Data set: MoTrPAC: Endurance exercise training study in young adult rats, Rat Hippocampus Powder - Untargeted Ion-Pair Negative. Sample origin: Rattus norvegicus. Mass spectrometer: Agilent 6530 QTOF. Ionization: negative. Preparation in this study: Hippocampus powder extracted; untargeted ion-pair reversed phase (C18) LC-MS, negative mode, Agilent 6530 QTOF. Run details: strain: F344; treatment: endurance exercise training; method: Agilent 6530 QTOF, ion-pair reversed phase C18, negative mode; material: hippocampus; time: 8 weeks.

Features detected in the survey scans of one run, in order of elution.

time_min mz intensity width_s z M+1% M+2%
8.08 1154.109 1.1e3 6 - - -
8.08 1104.118 1.1e3 5 - - -
8.08 461.975 1.1e3 5 - - -
8.08 839.041 1.0e3 5 - - -
8.08 469.012 9.3e2 6 - - -
8.08 933.299 9.3e2 5 - - -
8.09 848.033 1.4e3 6 - - -
8.09 1127.115 1.0e3 5 - - -
8.11 791.057 1.1e3 5 1 65 -
8.11 532.005 9.8e2 6 - - -
8.13 699.074 1.5e3 9 - - -
8.13 867.048 1.5e3 6 - - -
8.13 721.057 1.3e3 8 - - -
8.23 463.011 1.2e3 20 - - -
8.33 130.945 1.6e3 15 - - -
8.33 505.000 9.7e2 20 - - -
8.33 611.142 9.7e2 16 - - -
8.36 434.072 1.1e3 7 - - -
8.36 658.261 1.0e3 10 - - -
8.39 61.989 3.8e3 17 - - -
8.48 801.081 2.8e3 5 - - -
8.48 1087.150 1.9e3 11 - - -
8.48 710.120 1.6e3 6 - - -
8.48 529.004 1.5e3 18 - - -
8.48 690.034 1.0e3 6 - - -
8.48 430.064 9.7e2 16 - - -
8.49 1096.103 4.0e3 11 1 48 -
8.49 1074.157 3.1e3 11 - - -
8.49 896.618 2.5e3 11 2 65 -
8.49 368.038 2.4e3 12 - - -
8.49 889.133 2.4e3 10 - - -
8.49 793.047 2.0e3 11 - - -
8.49 749.038 1.9e3 10 - - -
8.49 1161.141 1.5e3 12 - - -
8.49 628.091 1.5e3 7 - - -
8.49 319.038 1.5e3 5 - - -
8.49 63.506 1.4e3 8 - - -
8.49 63.534 1.3e3 7 - - -
8.49 505.048 1.2e3 14 - - -
8.49 809.060 1.1e3 11 - - -
8.49 144.353 1.1e3 5 - - -
8.49 1013.161 1.1e3 11 - - -
8.49 926.334 9.5e2 14 - - -
8.51 62.280 3.4e3 7 - - -
8.51 1059.155 2.6e3 10 2 105 -
8.51 91.793 2.4e3 7 - - -
8.51 885.623 2.3e3 9 - - -
8.51 63.293 2.2e3 8 - - -
8.51 61.776 2.1e3 6 - - -
8.51 81.812 1.9e3 6 - - -
8.51 81.871 1.7e3 8 - - -
8.51 666.101 1.7e3 8 - - -
8.51 91.887 1.5e3 6 - - -
8.51 124.457 1.5e3 5 - - -
8.51 63.346 1.4e3 7 - - -
8.51 80.741 1.4e3 6 - - -
8.51 93.863 1.3e3 6 - - -
8.51 128.929 1.1e3 7 - - -
8.51 126.792 1.1e3 5 - - -
8.51 91.750 1.1e3 5 - - -
8.51 62.441 1.0e3 5 - - -
8.51 84.448 9.8e2 8 - - -
8.53 60.038 3.2e3 6 - - -
8.53 79.328 3.0e3 6 - - -
8.53 60.117 3.0e3 6 - - -
8.53 61.168 2.9e3 6 - - -
8.53 61.063 2.8e3 8 - - -
8.53 59.802 2.8e3 7 - - -
8.53 1070.650 2.7e3 11 - - -
8.53 61.617 2.6e3 7 - - -
8.53 59.854 2.4e3 5 - - -
8.53 124.245 2.4e3 7 - - -
8.53 62.227 2.3e3 7 - - -
8.53 707.136 2.2e3 8 - - -
8.53 80.566 2.2e3 6 - - -
8.53 89.746 2.1e3 6 - - -
8.53 100.744 2.0e3 4 - - -
8.53 62.174 2.0e3 9 - - -
8.53 80.624 2.0e3 6 - - -
8.53 60.063 2.0e3 5 - - -
8.53 79.149 1.9e3 6 - - -
8.53 63.616 1.8e3 9 - - -
8.53 102.239 1.7e3 5 - - -
8.53 100.807 1.6e3 5 - - -
8.53 100.678 1.6e3 4 - - -
8.53 79.441 1.4e3 5 - - -
8.53 100.874 1.3e3 4 - - -
8.53 60.827 1.3e3 8 - - -
8.53 83.252 1.2e3 9 - - -
8.53 64.261 1.2e3 7 - - -
8.53 127.644 1.1e3 5 - - -
8.53 443.986 1.1e3 9 - - -
8.53 1054.198 1.1e3 5 - - -
8.53 60.748 1.1e3 4 - - -
8.53 60.905 1.0e3 6 - - -
8.53 56.399 9.4e2 9 - - -
8.54 1056.186 3.4e3 12 - - -
8.54 79.267 3.4e3 6 - - -
8.54 59.908 3.1e3 6 - - -
8.54 60.010 3.0e3 5 - - -
8.54 59.881 2.8e3 6 - - -
8.54 61.115 2.6e3 6 - - -
8.54 61.009 2.4e3 7 - - -
8.54 61.222 2.2e3 7 - - -
8.54 61.856 2.0e3 8 - - -
8.54 80.507 2.0e3 7 - - -
8.54 62.386 1.7e3 7 - - -
8.54 61.538 1.6e3 8 - - -
8.54 80.686 1.6e3 6 - - -
8.54 63.134 1.5e3 8 - - -
8.54 89.836 1.5e3 6 - - -
8.54 79.385 1.4e3 5 - - -
8.54 61.274 1.4e3 5 - - -
8.54 670.096 1.4e3 14 - - -
8.54 90.768 1.3e3 9 - - -
8.54 1140.103 1.3e3 12 - - -
8.54 52.927 1.3e3 6 - - -
8.54 96.970 1.2e3 6 - - -
8.54 74.318 9.2e2 6 - - -
8.56 61.697 2.8e3 8 - - -
8.56 797.104 2.4e3 13 1 43 -
8.56 62.334 2.4e3 8 - - -
8.56 89.651 1.6e3 5 - - -
8.56 576.074 1.5e3 12 - - -
8.56 80.447 1.4e3 5 - - -
8.56 1074.657 1.4e3 10 - - -
8.56 62.015 1.4e3 7 - - -
8.56 410.055 1.3e3 6 - - -
8.56 558.064 1.2e3 8 - - -
8.56 103.675 1.1e3 6 - - -
8.56 76.130 9.9e2 5 - - -
8.58 888.632 4.0e3 9 1 40 -
8.58 63.454 3.7e3 8 - - -
8.58 504.045 3.5e3 13 - - -
8.58 1160.139 3.3e3 11 - - -
8.58 1081.139 3.3e3 11 2 90 -
8.58 63.374 1.9e3 8 - - -
8.58 65.233 1.8e3 10 - - -
8.58 1077.183 1.6e3 11 - - -
8.58 52.854 1.6e3 7 - - -
8.58 105.056 1.5e3 6 - - -
8.58 63.403 1.4e3 7 - - -
8.58 472.086 1.3e3 6 - - -
8.58 68.852 1.2e3 8 - - -
8.58 66.869 1.1e3 10 - - -
8.58 93.959 1.1e3 6 - - -
8.58 84.511 1.1e3 7 - - -
8.58 62.492 1.1e3 9 - - -
8.58 939.102 1.0e3 6 - - -
8.58 81.466 1.0e3 8 - - -
8.58 54.576 1.0e3 11 - - -
8.59 606.085 4.2e3 13 - - -
8.59 794.059 3.4e3 14 1 34 -
8.59 513.037 3.3e3 10 1 21 -
8.59 1084.648 3.1e3 7 - - -
8.59 899.623 2.8e3 11 2 63 -
8.59 731.077 2.8e3 12 1 34 -
8.59 816.047 2.4e3 12 - - -
8.59 1092.130 1.9e3 6 - - -
8.59 78.961 1.8e3 11 - - -
8.59 67.033 1.7e3 9 - - -
8.59 942.111 1.7e3 6 2 67 -
8.59 507.020 1.5e3 15 - - -
8.59 66.538 1.3e3 8 - - -
8.59 54.652 1.2e3 9 - - -
8.59 953.145 1.2e3 14 - - -
8.59 83.187 1.1e3 6 - - -
8.61 526.028 3.1e3 17 - - -
8.61 608.030 2.0e3 18 - - -
8.61 907.606 1.5e3 6 - - -
8.61 466.013 1.4e3 16 - - -
8.61 586.048 1.4e3 17 - - -
8.61 895.069 9.4e2 7 - - -
8.63 709.120 4.1e3 12 - - -
8.63 1163.105 3.5e3 7 1 46 -
8.63 1106.126 3.5e3 9 1 37 13
8.63 516.011 3.1e3 13 - - -
8.63 1182.122 2.9e3 14 1 44 -
8.63 822.061 1.6e3 8 - - -
8.63 453.016 1.5e3 14 - - -
8.63 853.220 1.4e3 11 - - -
8.63 1198.091 1.1e3 4 - - -
8.64 532.044 3.5e3 11 1 32 -
8.64 819.085 2.4e3 15 1 32 -
8.64 1011.311 2.2e3 11 1 57 -
8.64 915.109 2.2e3 7 1 37 -
8.64 1185.092 1.9e3 7 - - -
8.64 690.035 1.3e3 5 - - -
8.64 537.993 1.2e3 6 - - -
8.64 589.024 1.1e3 10 - - -
8.64 611.006 1.0e3 10 - - -
8.64 879.040 1.0e3 11 - - -
8.66 535.019 2.6e3 9 - - -
8.66 835.057 2.2e3 12 - - -
8.66 970.034 1.9e3 7 - - -
8.66 1191.107 1.3e3 5 - - -
8.66 1122.102 1.3e3 6 - - -
8.66 937.091 1.3e3 6 - - -
8.66 617.021 1.2e3 13 - - -
8.66 964.015 9.5e2 8 - - -
8.68 885.056 3.6e3 11 1 26 -
8.68 614.049 1.2e3 9 - - -
8.68 560.079 1.1e3 6 - - -
8.69 61.989 3.7e3 16 - - -
8.71 600.987 1.2e3 17 - - -
8.73 306.076 1.9e3 7 - - -
8.73 463.012 9.8e2 19 - - -
8.76 506.156 3.4e3 7 1 23 16
8.76 130.945 1.3e3 7 - - -
8.79 59.015 9.7e2 24 - - -
8.83 1051.946 1.0e3 10 1 40 -
8.88 685.966 1.0e3 17 - - -
8.96 528.139 1.4e3 4 - - -
8.98 1024.148 2.3e3 6 1 37 -
8.98 984.165 1.9e3 4 - - -
8.98 1018.153 1.2e3 5 - - -
8.99 306.077 3.5e3 8 - - -
8.99 962.184 2.5e3 5 1 54 27
8.99 677.091 2.5e3 5 - - -
8.99 507.154 2.1e3 4 1 53 -
8.99 1118.304 1.8e3 5 - - -
8.99 740.085 1.7e3 16 - - -
8.99 871.173 1.6e3 4 - - -
8.99 974.203 1.4e3 14 1 62 -
8.99 753.082 1.4e3 11 - - -
8.99 733.052 1.4e3 13 - - -
8.99 996.177 1.3e3 9 - - -
8.99 756.055 1.1e3 14 - - -
9.01 961.198 1.6e3 12 - - -
9.01 1091.253 1.2e3 8 - - -
9.01 1101.742 1.1e3 4 2 68 -
9.01 845.362 1.0e3 10 - - -
9.01 928.211 1.0e3 9 - - -
9.01 939.205 9.5e2 12 - - -
9.03 667.065 2.5e3 9 1 31 -
9.03 607.078 1.2e3 5 - - -
9.04 652.172 3.9e3 9 1 31 22
9.06 261.073 3.3e3 7 - - -
9.06 650.099 1.8e3 11 - - -
9.06 948.171 1.3e3 9 - - -
9.06 1090.753 1.1e3 7 - - -
9.08 661.124 2.0e3 4 - - -
9.08 773.197 1.5e3 8 - - -
9.08 895.204 1.4e3 8 - - -
9.08 669.062 1.4e3 9 1 47 -
9.08 395.089 1.2e3 5 - - -
9.09 844.359 2.4e3 11 - - -
9.09 247.057 2.4e3 7 - - -
9.09 931.201 1.4e3 6 - - -
9.09 917.195 1.3e3 4 - - -
9.09 1055.771 1.3e3 7 - - -
9.09 802.312 1.2e3 9 - - -
9.09 947.183 1.0e3 10 - - -
9.09 909.220 9.9e2 6 1 57 -
9.09 672.074 9.8e2 9 - - -
9.11 1007.238 2.2e3 6 1 60 -
9.11 881.190 1.4e3 8 1 57 -
9.11 1166.274 1.4e3 5 - - -
9.11 903.171 1.2e3 5 - - -
9.13 734.066 1.1e3 15 - - -
9.16 1038.021 3.1e3 8 1 39 -
9.16 117.020 3.0e3 9 - - -
9.16 1097.252 3.0e3 6 1 48 49
9.16 1119.236 1.3e3 6 1 64 -
9.16 1141.218 1.1e3 4 - - -
9.18 1148.220 1.6e3 5 - - -
9.18 1192.189 9.4e2 4 - - -
9.19 397.037 1.7e3 6 - - -
9.19 507.083 9.2e2 7 - - -
9.21 866.143 3.0e3 7 1 36 -
9.21 279.010 1.8e3 7 - - -
9.23 1055.199 2.6e3 6 1 39 104
9.23 1033.217 2.2e3 5 1 44 78
9.23 768.128 2.1e3 7 - - -
9.23 304.061 2.0e3 5 - - -
9.23 1077.178 1.8e3 6 1 41 -
9.23 790.109 1.1e3 5 - - -
9.23 421.066 9.9e2 5 - - -
9.24 557.092 1.9e3 6 - - -
9.24 654.082 1.8e3 4 - - -
9.24 632.099 1.6e3 5 - - -
9.24 564.064 1.2e3 9 - - -
9.24 865.116 1.2e3 4 - - -
9.24 443.046 1.2e3 4 - - -
9.24 888.126 1.1e3 7 - - -
9.24 621.048 9.9e2 8 - - -
9.26 236.024 2.1e3 6 - - -
9.26 1101.157 1.2e3 5 - - -
9.26 558.066 1.1e3 7 - - -
9.28 824.177 3.8e3 6 1 38 -
9.28 868.141 3.0e3 5 1 36 -
9.28 1079.176 2.3e3 4 1 42 -
9.28 322.044 1.7e3 5 - - -
9.28 953.119 1.7e3 5 - - -
9.28 931.138 1.6e3 4 - - -
9.28 890.118 9.7e2 6 - - -
9.28 947.095 9.2e2 4 - - -
9.29 815.105 3.9e3 5 - - -
9.29 983.994 3.0e3 78 - - -
9.29 859.068 2.8e3 4 - - -
9.29 720.101 2.4e3 5 - - -
9.29 717.125 1.3e3 5 - - -
9.29 783.093 1.3e3 5 - - -
9.29 951.134 1.3e3 6 - - -
9.29 982.182 1.2e3 5 - - -
9.29 711.109 1.2e3 4 - - -
9.31 798.067 3.7e3 4 - - -
9.31 711.030 3.7e3 4 - - -
9.31 642.017 9.8e2 5 - - -
9.33 672.007 3.5e3 5 - - -
9.33 669.034 2.4e3 4 - - -
9.33 1197.051 2.2e3 6 1 45 -
9.33 934.095 1.4e3 10 - - -
9.33 956.075 1.2e3 4 - - -
9.34 133.015 2.3e3 5 - - -
9.34 1177.198 1.8e3 9 1 65 -
9.34 1169.054 1.1e3 5 - - -
9.36 1054.016 1.8e3 4 - - -
9.38 981.082 3.7e3 9 - - -
9.38 778.048 2.4e3 8 1 49 -
9.38 823.082 1.7e3 9 - - -
9.38 810.170 1.5e3 4 1 30 -
9.38 664.974 1.2e3 5 - - -
9.38 1003.074 1.2e3 5 - - -
9.38 1010.073 1.1e3 6 - - -
9.38 726.034 1.1e3 6 - - -
9.38 1178.122 1.0e3 12 - - -
9.38 800.031 9.8e2 8 - - -
9.39 1023.118 2.0e3 10 - - -
9.39 1038.081 1.5e3 11 - - -
9.39 602.040 1.0e3 12 - - -
9.39 796.016 9.3e2 5 - - -
9.41 819.072 3.3e3 8 1 30 -
9.41 643.117 2.0e3 8 1 26 -
9.41 837.043 9.5e2 5 - - -
9.43 994.117 2.3e3 8 1 37 -
9.43 841.059 1.6e3 9 1 42 -
9.43 1142.116 9.8e2 7 - - -
9.44 1016.096 1.9e3 10 - - -
9.44 1044.094 1.8e3 13 - - -
9.44 732.067 1.6e3 7 - - -
9.44 975.108 1.4e3 13 - - -
9.46 346.055 2.6e3 8 - - -
9.46 953.136 2.2e3 10 1 52 35
9.46 931.164 2.1e3 5 1 49 -
9.46 742.114 2.0e3 7 1 47 -
9.46 477.147 1.4e3 5 - - -
9.46 284.088 1.4e3 6 - - -
9.46 912.114 1.3e3 13 - - -
9.46 890.136 1.1e3 7 - - -
9.46 522.108 1.0e3 13 - - -
9.46 755.105 9.4e2 7 - - -
9.48 130.052 1.4e3 13 - - -
9.48 88.041 1.0e3 12 - - -
9.49 302.100 3.1e3 7 1 34 -
9.49 499.128 2.2e3 7 - - -
9.49 580.057 1.8e3 10 - - -
9.51 521.105 3.2e3 13 - - -
9.51 505.063 2.0e3 7 - - -
9.51 543.086 1.7e3 12 - - -
9.51 976.117 1.3e3 14 - - -
9.51 582.052 1.3e3 10 - - -
9.51 935.139 1.1e3 7 - - -
9.51 696.159 9.3e2 5 - - -
9.52 686.124 3.1e3 8 1 29 -
9.52 435.119 2.4e3 8 - - -
9.52 1026.103 1.5e3 7 1 54 -
9.52 759.113 1.4e3 8 - - -
9.52 1177.151 1.3e3 6 - - -
9.52 998.099 1.2e3 7 1 51 -
9.52 409.022 1.0e3 10 - - -
9.52 799.064 1.0e3 12 - - -
9.52 546.107 9.8e2 11 - - -
9.52 982.123 9.7e2 4 - - -
9.54 1028.106 4.2e3 5 1 33 -
9.54 1004.116 3.5e3 6 1 49 -
9.54 415.035 3.2e3 7 1 21 -
9.54 612.065 2.9e3 6 1 17 -
9.54 387.043 2.8e3 7 - - -
9.54 1020.087 1.6e3 6 - - -
9.54 937.147 1.5e3 8 - - -
9.54 907.067 1.4e3 5 - - -
9.54 710.041 1.1e3 7 - - -
9.54 978.125 1.0e3 8 - - -
9.54 929.053 9.7e2 5 - - -
9.54 959.126 9.6e2 7 - - -
9.54 1104.100 9.4e2 4 - - -
9.56 740.117 1.3e3 8 1 55 -
9.56 491.030 9.9e2 7 - - -
9.57 456.049 3.4e3 6 - - -
9.57 653.079 1.9e3 5 - - -
9.57 831.080 1.2e3 6 - - -
9.57 610.061 1.2e3 8 - - -
9.57 618.086 1.1e3 10 - - -
9.57 450.030 9.8e2 5 - - -
9.59 478.030 1.8e3 5 - - -
9.59 1193.120 1.2e3 5 - - -
9.59 673.050 9.2e2 5 - - -
9.61 1169.128 2.6e3 4 1 39 -
9.61 974.104 2.2e3 5 - - -
